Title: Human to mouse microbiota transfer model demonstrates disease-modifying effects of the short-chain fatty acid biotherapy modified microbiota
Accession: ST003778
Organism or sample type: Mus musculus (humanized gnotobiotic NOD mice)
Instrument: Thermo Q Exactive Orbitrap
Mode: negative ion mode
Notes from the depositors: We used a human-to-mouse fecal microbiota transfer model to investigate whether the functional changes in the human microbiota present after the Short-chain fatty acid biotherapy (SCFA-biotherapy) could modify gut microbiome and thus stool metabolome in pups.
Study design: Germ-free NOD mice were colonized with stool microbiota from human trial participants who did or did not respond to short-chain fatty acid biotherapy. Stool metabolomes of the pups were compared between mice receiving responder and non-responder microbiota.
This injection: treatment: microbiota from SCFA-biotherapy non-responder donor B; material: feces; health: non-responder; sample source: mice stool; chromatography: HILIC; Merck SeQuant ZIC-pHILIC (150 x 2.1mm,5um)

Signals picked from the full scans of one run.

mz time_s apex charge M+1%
461.2481 184 6.3e6 2 58
493.3348 187 1.8e7 1 33
477.3037 187 1.1e7 1 33
479.3192 187 1.0e7 1 32
465.3036 188 4.2e7 1 33
491.3191 188 8.6e6 1 37
573.4515 188 4.3e6 1 41
593.4775 188 3.4e6 - -
475.2877 189 5.1e6 - -
507.3135 192 8.9e6 1 36
509.3290 193 5.5e6 - -
337.3109 194 4.5e6 - -
481.2977 196 5.8e6 - -
311.2954 197 5.6e6 - -
309.2797 198 2.8e7 1 26
281.2062 198 6.1e6 - -
281.2996 198 5.5e6 - -
327.2327 198 2.1e8 - -
329.2491 198 3.5e7 - -
305.2487 198 3.1e7 - -
331.2639 198 7.7e6 - -
281.2740 199 4.7e6 - -
283.2652 200 9.6e7 1 24
493.2926 200 1.2e7 1 28
495.3091 200 5.4e6 - -
295.2641 200 5.2e6 - -
511.3032 200 3.5e6 - -
328.2361 201 4.6e7 - -
281.2484 202 1.3e9 1 21
306.2518 202 1.0e7 - -
330.2519 202 8.8e6 - -
483.2720 202 6.9e6 - -
453.2620 202 3.5e6 - -
301.2170 203 6.1e7 1 28
281.2158 204 9.7e6 - -
269.2486 205 1.9e7 - -
265.2170 205 5.2e6 - -
275.2014 205 4.4e6 - -
279.2745 206 1.3e7 - -
281.2903 206 7.2e6 - -
445.3316 206 6.1e6 - -
392.1531 207 1.5e7 - -
92.0655 207 3.4e6 - -
279.2326 207 2.8e9 1 19
255.2327 207 7.4e8 1 18
277.2171 207 2.7e8 1 20
253.2171 207 1.1e8 1 20
303.2328 207 1.0e8 1 21
559.4722 207 3.2e7 1 36
561.4879 207 2.5e7 1 47
315.1272 207 2.0e7 - -
563.5017 207 1.2e7 - -
635.5228 207 1.2e7 1 35
467.2764 207 7.2e6 - -
267.2328 208 2.5e7 - -
633.5086 208 1.1e7 - -
307.2643 208 1.1e7 - -
243.2235 208 7.4e6 - -
314.1194 208 7.4e6 - -
281.1974 208 7.3e6 - -
327.2531 208 4.4e6 - -
523.4715 208 4.4e6 - -
270.2518 208 4.1e6 - -
296.2311 209 1.4e7 - -
535.4721 209 1.3e7 1 35
557.4554 209 6.5e6 - -
281.2805 210 9.7e6 - -
521.4561 210 9.1e6 - -
309.2069 210 5.4e6 - -
241.2171 211 3.5e8 1 17
279.2646 211 1.9e7 - -
268.2363 211 7.1e6 - -
239.2015 211 5.3e6 - -
634.5112 211 4.8e6 - -
378.1739 212 1.1e7 - -
378.1371 212 8.5e6 - -
537.4867 212 8.4e6 - -
453.2613 212 5.3e6 - -
369.2641 212 3.6e6 - -
299.2590 213 9.6e7 1 20
295.2276 213 6.3e7 - -
269.2121 213 5.4e6 - -
327.2128 213 5.3e6 - -
491.2778 213 4.7e6 - -
509.2879 213 4.7e6 - -
227.2014 214 8.3e7 1 14
293.2119 214 2.7e7 - -
322.1166 214 1.9e7 2 37
343.2277 214 6.8e6 - -
297.2433 215 6.9e7 1 23
295.2641 215 4.4e6 - -
315.6284 216 6.1e6 - -
171.1024 216 4.8e6 - -
564.5061 216 3.8e6 - -
293.1760 216 3.8e6 - -
251.2015 216 3.4e6 - -
213.1858 217 1.6e7 - -
396.1848 217 1.4e7 - -
162.0230 217 6.8e6 - -
294.2155 217 5.0e6 - -
393.1565 217 4.6e6 - -
312.2275 217 4.2e6 - -
394.1688 217 1.7e7 - -
316.1340 217 6.7e6 - -
483.3103 217 4.8e6 - -
199.1702 218 1.7e7 - -
279.2584 218 1.3e7 - -
488.2754 218 7.3e6 - -
281.1966 218 5.8e6 - -
524.2989 218 5.0e6 - -
382.1691 218 4.7e6 - -
271.2278 219 1.7e7 - -
311.2224 219 1.4e7 - -
279.2837 219 1.1e7 - -
281.2996 219 5.3e6 - -
320.2280 219 4.8e6 - -
324.1318 219 4.5e6 - -
553.3193 219 3.8e6 - -
255.2772 219 3.3e6 - -
226.1120 220 6.6e6 - -
281.2066 220 4.9e6 - -
380.1529 221 7.4e6 - -
313.2383 223 5.5e7 1 20
281.1304 223 4.3e7 2 36
569.3126 223 5.9e6 - -
324.1257 223 4.1e6 - -
185.1544 223 3.6e6 - -
323.1245 224 3.0e7 2 40
609.5082 224 3.3e6 - -
255.1331 226 4.8e6 - -
563.2669 226 4.5e6 - -
491.3188 226 3.7e6 - -
557.4557 226 3.5e6 - -
171.1389 226 6.9e6 - -
315.6287 226 4.8e6 - -
179.0911 228 4.5e6 - -
324.2175 228 4.4e6 - -
309.2225 228 3.9e6 - -
144.9646 228 3.7e6 - -
394.1321 228 3.5e6 - -
315.2541 229 1.3e7 - -
445.3319 229 3.4e6 - -
482.2518 230 1.2e7 - -
532.3020 230 3.7e6 - -
275.1486 231 3.3e6 - -
157.1232 232 1.7e7 - -
571.2878 232 5.0e6 - -
485.3267 233 3.3e7 1 34
269.1756 233 3.4e6 - -
265.2170 234 3.7e6 - -
279.2833 235 7.8e6 - -
412.1795 235 6.0e6 - -
349.6921 235 4.5e6 - -
322.2433 236 3.4e6 - -
531.2991 237 9.0e6 - -
496.2673 237 6.5e6 - -
267.1330 239 5.8e6 - -
287.2226 240 4.5e6 - -
247.1624 241 4.5e6 - -
289.6296 241 3.6e6 - -
359.1891 242 3.7e6 - -
283.6386 244 6.0e6 - -
452.2778 245 2.3e7 1 26
289.1279 245 7.8e6 - -
297.1130 245 4.1e6 - -
329.2315 246 1.4e7 - -
331.2484 248 7.1e6 - -
324.1311 248 5.8e6 - -
268.1408 248 5.1e6 - -
389.2697 249 4.4e6 - -
291.1382 249 4.0e6 - -
330.1338 249 3.9e6 - -
355.2851 249 3.4e6 - -
375.1837 250 6.7e6 - -
456.3560 251 9.4e6 - -
476.2774 252 3.6e6 - -
565.2832 253 3.6e7 - -
403.2695 253 6.4e6 1 32
282.1381 254 3.4e8 2 34
279.2822 254 6.1e6 - -
457.3678 254 1.1e7 - -
353.2693 254 8.0e6 - -
566.2866 255 1.2e7 - -
281.2070 255 3.4e6 - -
155.1076 256 1.4e7 - -
438.2620 259 3.5e7 1 24
455.3524 259 2.7e7 - -
649.3452 259 1.3e7 1 39
424.2464 259 1.0e7 - -
277.1561 259 4.1e6 - -
458.3714 260 4.3e6 - -
257.0818 264 1.5e7 1 21
410.2289 265 3.8e6 - -
471.3472 267 1.5e7 1 36
473.3628 271 1.0e7 - -
373.2591 271 3.6e6 - -
295.1554 273 9.7e6 1 12
251.0559 273 4.3e6 - -
591.3180 273 3.7e6 - -
488.3458 274 7.4e6 - -
393.2274 274 4.5e6 - -
503.3368 275 6.9e6 - -
514.2844 275 3.6e6 - -
474.3665 276 4.6e6 - -
391.2852 277 4.8e7 1 28
487.3421 277 1.9e7 - -
339.1559 277 1.7e7 - -
405.2647 277 9.2e6 1 33
273.0770 277 5.9e6 - -
489.3566 277 5.5e6 - -
295.6572 277 3.7e6 - -
519.3280 277 3.4e6 - -
229.1554 278 6.2e6 - -
112.9854 278 4.0e6 - -
227.1290 280 5.0e6 - -
565.3237 280 3.8e6 - -
491.2858 281 1.3e7 1 33
409.2227 281 9.6e6 - -
427.2336 281 6.8e6 1 39
466.2905 281 5.7e6 - -
214.6098 281 5.7e6 2 26
407.2074 281 4.3e6 - -
619.2968 281 3.9e6 - -
367.2123 281 3.7e6 1 35
330.2033 281 3.5e6 - -
383.2074 281 3.3e6 - -
425.2189 281 3.3e6 - -
283.1462 282 2.8e8 2 36
567.2993 282 4.4e7 1 32
196.0939 282 4.2e7 2 19
290.1357 282 3.9e7 2 38
343.2124 282 3.6e7 1 22
249.1496 282 2.8e7 2 34
393.1950 282 2.1e7 1 24
637.3085 282 2.1e7 - -
345.2283 282 1.8e7 1 17
235.1175 282 1.7e7 2 22
210.1261 282 1.6e7 2 25
204.0914 282 1.5e7 2 26
195.0853 282 1.1e7 2 22
187.0887 282 9.2e6 - -
273.1707 282 8.9e6 - -
250.6593 282 8.4e6 - -
186.0807 282 8.2e6 - -
327.2171 282 7.9e6 1 25
458.2766 282 7.5e6 - -
499.3062 282 7.0e6 - -
203.0836 282 6.6e6 - -
421.2594 282 5.7e6 1 38
384.5958 282 5.5e6 2 28
402.1956 282 5.5e6 - -
411.2379 282 5.5e6 - -
300.1402 282 4.6e6 - -
211.1339 282 4.6e6 - -
373.1679 282 4.5e6 - -
164.1131 282 4.4e6 - -
407.1759 282 4.4e6 - -
430.2273 282 4.0e6 1 26
385.2229 282 4.0e6 - -
502.3253 282 4.0e6 - -
389.1640 282 3.8e6 - -
293.1328 282 3.8e6 - -
432.2428 282 3.5e6 - -
263.1299 282 3.5e6 - -
150.0974 282 3.4e6 - -
387.2384 282 3.3e6 - -
291.1444 283 1.6e7 2 33
257.1474 283 1.1e7 2 22
234.1094 283 1.0e7 2 31
409.1905 283 8.6e6 1 29
391.1797 283 6.6e6 1 29
581.2785 283 4.3e6 1 40
305.6263 283 4.0e6 - -
275.1311 283 3.9e6 - -
547.2773 283 3.8e6 1 37
298.1322 283 3.7e6 - -
653.3392 283 3.5e6 1 37
172.1109 283 7.2e6 2 22
273.1349 283 5.9e6 2 52
407.2799 290 2.2e8 1 27
253.1081 290 1.6e7 1 17
305.1247 290 1.3e7 - -
243.1713 290 1.2e7 1 11
248.0927 290 9.4e6 1 16
341.1176 290 3.6e6 - -
237.1132 290 3.6e6 - -
343.2125 291 3.7e7 1 21
250.1575 291 2.2e7 1 8
242.1071 291 2.1e7 2 23
171.1026 291 1.9e7 - -
255.1238 291 1.8e7 1 13
501.3218 291 1.3e7 - -
239.1289 291 1.2e7 1 13
238.1082 291 1.2e7 1 13
273.1707 291 1.1e7 1 16
638.3125 291 8.3e6 - -
377.1970 291 6.8e6 1 37
330.2033 291 5.8e6 1 16
273.1347 291 4.6e6 - -
211.1343 291 4.0e6 - -
485.2190 291 3.9e6 - -
341.1965 291 3.8e6 - -
261.1268 291 3.3e6 - -
345.2284 292 1.8e7 1 19
229.1556 292 1.2e7 - -
359.2069 292 9.0e6 1 25
172.1109 292 8.5e6 - -
423.2749 292 8.5e6 1 29
295.1298 292 7.5e6 1 18
194.0782 292 7.2e6 2 29
203.1288 292 6.6e6 - -
349.1405 292 6.5e6 - -
427.2339 292 5.9e6 - -
225.1136 292 5.1e6 - -
653.3394 292 4.0e6 - -
272.0931 292 3.9e6 1 24
540.2560 292 3.9e6 - -
503.2507 292 3.8e6 - -
389.1643 292 3.7e6 1 36
300.1928 292 3.6e6 - -
243.1149 292 4.5e7 2 27
258.1549 292 2.8e7 2 32
517.3167 292 8.4e6 1 41
361.2231 292 8.0e6 1 22
319.0743 292 5.7e6 2 43
389.1924 292 5.3e6 1 28
487.2367 293 1.0e7 1 26
423.1770 293 5.0e6 1 35
393.1668 294 3.3e6 - -
256.0650 299 3.8e6 - -
285.1706 300 7.9e6 1 26
347.1357 300 4.6e6 1 22
129.0557 300 3.6e6 - -
182.0459 301 3.8e6 - -
375.1778 302 3.3e6 - -
407.2798 344 3.6e7 1 27
251.0561 344 8.0e6 - -
112.9855 344 6.6e6 - -
273.0765 344 6.0e6 1 16
182.0458 344 4.4e6 - -
229.1555 346 4.2e6 1 9
343.2128 346 3.8e6 1 20
129.0557 346 3.8e6 1 8
637.3086 347 3.4e6 1 34
227.1289 348 7.4e6 - -
256.0648 349 3.3e6 - -
323.0769 351 7.3e6 1 16
264.0876 352 6.3e6 1 15
101.0607 355 1.0e7 1 7
254.0540 362 4.1e6 - -
253.0505 382 2.4e7 - -
106.0409 431 3.6e6 - -
567.2991 453 1.4e7 1 38
323.1245 453 9.0e6 - -
249.1495 453 6.4e6 - -
324.1328 453 5.0e6 - -
298.1316 453 4.2e6 2 36
281.1300 453 3.3e6 2 43
283.1461 454 1.1e8 2 33
255.0179 454 1.8e7 - -
237.0404 454 9.0e6 1 11
235.1176 454 7.0e6 2 36
179.0349 454 6.3e6 - -
257.1474 454 3.3e6 - -
621.2659 454 3.3e6 - -
305.1247 455 8.4e7 2 32
306.1240 455 1.0e7 2 30
291.1442 455 9.0e6 1 11
513.3287 455 6.0e6 - -
273.0767 456 2.1e7 1 16
451.3285 456 7.3e6 1 29
501.3218 456 6.0e6 1 30
250.6592 456 4.6e6 - -
677.4950 456 3.5e6 - -
253.0505 457 5.5e7 1 18
242.1070 457 2.1e7 - -
323.0765 457 1.1e7 - -
225.1607 457 8.0e6 - -
487.3419 457 5.6e6 1 29
351.0391 457 3.9e6 - -
232.0283 458 1.7e8 1 8
315.1237 458 6.0e7 1 20
288.0880 458 2.4e7 1 17
319.0743 458 2.2e7 2 37
329.1030 458 1.6e7 - -
393.0824 458 1.6e7 1 16
304.0690 458 1.3e7 1 15
221.0454 458 8.1e6 - -
639.1560 458 6.0e6 1 52
609.1451 458 5.2e6 - -
241.0357 458 4.3e6 - -
204.0334 458 4.1e6 - -
259.1566 458 4.0e6 - -
337.0921 458 3.9e6 - -
367.1030 458 3.9e6 - -
285.0616 458 3.6e6 - -
311.0776 458 3.6e6 - -
289.0389 458 3.5e6 - -
250.0720 458 3.4e6 - -
338.1244 458 3.3e6 - -
